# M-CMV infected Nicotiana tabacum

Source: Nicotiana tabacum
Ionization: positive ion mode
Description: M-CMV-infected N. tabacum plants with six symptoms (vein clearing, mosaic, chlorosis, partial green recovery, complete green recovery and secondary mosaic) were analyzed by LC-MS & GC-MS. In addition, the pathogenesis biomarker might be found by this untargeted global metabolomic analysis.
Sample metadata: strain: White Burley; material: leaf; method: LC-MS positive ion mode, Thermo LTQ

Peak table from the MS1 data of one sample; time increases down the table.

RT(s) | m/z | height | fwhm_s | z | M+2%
1 | 264.8 | 2.3e4 | 2 | - | -
1 | 379.1 | 9.8e3 | 2 | - | -
12 | 195.9 | 2.0e4 | 18 | - | -
13 | 303.5 | 1.4e4 | 5 | - | -
31 | 376.3 | 8.8e3 | 3 | - | -
31 | 238.9 | 1.1e4 | 3 | - | -
31 | 772.8 | 1.1e4 | 2 | - | -
31 | 850.0 | 9.7e3 | 3 | - | -
31 | 713.9 | 9.5e3 | 2 | - | -
31 | 431.7 | 9.5e3 | 2 | - | -
31 | 351.0 | 9.2e3 | 2 | - | -
31 | 462.0 | 8.9e3 | 4 | - | -
31 | 232.2 | 4.0e4 | 3 | - | -
31 | 443.1 | 3.7e4 | 5 | 1 | -
31 | 203.2 | 3.2e4 | 5 | - | -
31 | 347.0 | 2.7e4 | 2 | - | -
31 | 702.4 | 2.5e4 | 3 | - | -
31 | 705.0 | 2.5e4 | 3 | - | -
31 | 488.9 | 2.3e4 | 2 | - | -
31 | 401.3 | 2.1e4 | 3 | - | -
31 | 681.3 | 2.0e4 | 5 | - | -
31 | 503.6 | 2.0e4 | 2 | - | -
31 | 400.3 | 2.0e4 | 2 | - | -
31 | 392.2 | 1.8e4 | 2 | - | -
31 | 604.1 | 1.7e4 | 3 | - | -
31 | 487.0 | 1.7e4 | 4 | - | -
31 | 403.5 | 1.6e4 | 3 | - | -
31 | 601.4 | 1.5e4 | 2 | - | -
31 | 276.9 | 1.5e4 | 2 | - | -
31 | 365.5 | 1.4e4 | 5 | - | -
31 | 673.9 | 1.4e4 | 2 | - | -
31 | 446.3 | 1.4e4 | 5 | - | -
31 | 541.2 | 1.4e4 | 1 | - | -
31 | 519.4 | 1.3e4 | 3 | - | -
31 | 533.0 | 1.3e4 | 3 | 1 | -
31 | 744.1 | 1.2e4 | 4 | - | -
31 | 373.0 | 1.1e4 | 2 | - | -
31 | 430.1 | 1.1e4 | 3 | - | -
31 | 307.0 | 1.1e4 | 2 | - | -
31 | 832.9 | 1.0e4 | 8 | - | -
31 | 479.0 | 9.4e3 | 4 | - | -
31 | 319.1 | 8.9e3 | 8 | - | -
32 | 134.1 | 4.5e4 | 4 | - | -
32 | 575.0 | 2.3e4 | 9 | - | -
32 | 231.0 | 2.2e4 | 3 | - | -
32 | 610.3 | 2.0e4 | 4 | - | -
32 | 306.0 | 2.0e4 | 5 | - | -
32 | 415.2 | 1.6e4 | 3 | - | -
32 | 669.2 | 1.5e4 | 4 | - | -
32 | 600.2 | 1.4e4 | 3 | - | -
32 | 825.8 | 1.4e4 | 3 | - | -
32 | 746.1 | 1.2e4 | 4 | - | -
32 | 741.4 | 1.1e4 | 3 | - | -
32 | 712.8 | 1.1e4 | 2 | - | -
32 | 724.1 | 1.1e4 | 3 | - | -
32 | 377.6 | 1.0e4 | 3 | - | -
32 | 810.0 | 9.6e3 | 2 | - | -
32 | 807.3 | 8.5e3 | 2 | - | -
32 | 363.4 | 3.6e4 | 2 | - | -
32 | 332.8 | 2.6e4 | 3 | - | -
32 | 490.1 | 2.2e4 | 5 | 1 | -
32 | 517.1 | 2.2e4 | 3 | - | -
32 | 515.1 | 2.1e4 | 5 | - | -
32 | 553.9 | 2.0e4 | 5 | - | -
32 | 796.1 | 1.8e4 | 1 | - | -
32 | 541.9 | 1.8e4 | 3 | - | -
32 | 486.0 | 1.7e4 | 3 | - | -
32 | 737.7 | 1.7e4 | 4 | - | -
32 | 142.2 | 1.7e4 | 5 | - | -
32 | 725.8 | 1.6e4 | 5 | - | -
32 | 567.6 | 1.6e4 | 3 | - | -
32 | 463.1 | 1.5e4 | 4 | - | -
32 | 680.2 | 1.5e4 | 3 | - | -
32 | 256.3 | 1.4e4 | 4 | - | -
32 | 644.0 | 1.3e4 | 6 | - | -
32 | 707.9 | 1.3e4 | 3 | - | -
32 | 241.0 | 1.3e4 | 5 | - | -
32 | 638.9 | 1.3e4 | 3 | - | -
32 | 945.2 | 1.2e4 | 2 | - | -
32 | 508.8 | 1.2e4 | 9 | - | -
32 | 375.2 | 1.1e4 | 4 | - | -
32 | 468.3 | 1.1e4 | 3 | - | -
32 | 845.5 | 1.1e4 | 4 | - | -
32 | 634.2 | 1.1e4 | 3 | - | -
32 | 933.4 | 1.0e4 | 4 | - | -
32 | 470.5 | 1.0e4 | 3 | - | -
32 | 649.2 | 8.6e3 | 4 | - | -
33 | 176.9 | 4.9e4 | 5 | - | -
33 | 160.0 | 4.4e4 | 4 | - | -
33 | 362.7 | 3.7e4 | 4 | - | -
33 | 460.1 | 3.1e4 | 2 | - | -
33 | 161.0 | 2.9e4 | 3 | - | -
33 | 687.1 | 2.8e4 | 2 | - | -
33 | 129.2 | 2.6e4 | 5 | - | -
33 | 660.2 | 2.5e4 | 4 | - | -
33 | 254.0 | 2.5e4 | 4 | - | -
33 | 689.9 | 2.4e4 | 3 | - | -
33 | 645.1 | 2.3e4 | 3 | - | -
33 | 175.9 | 2.3e4 | 6 | - | -
33 | 703.6 | 2.2e4 | 5 | - | -
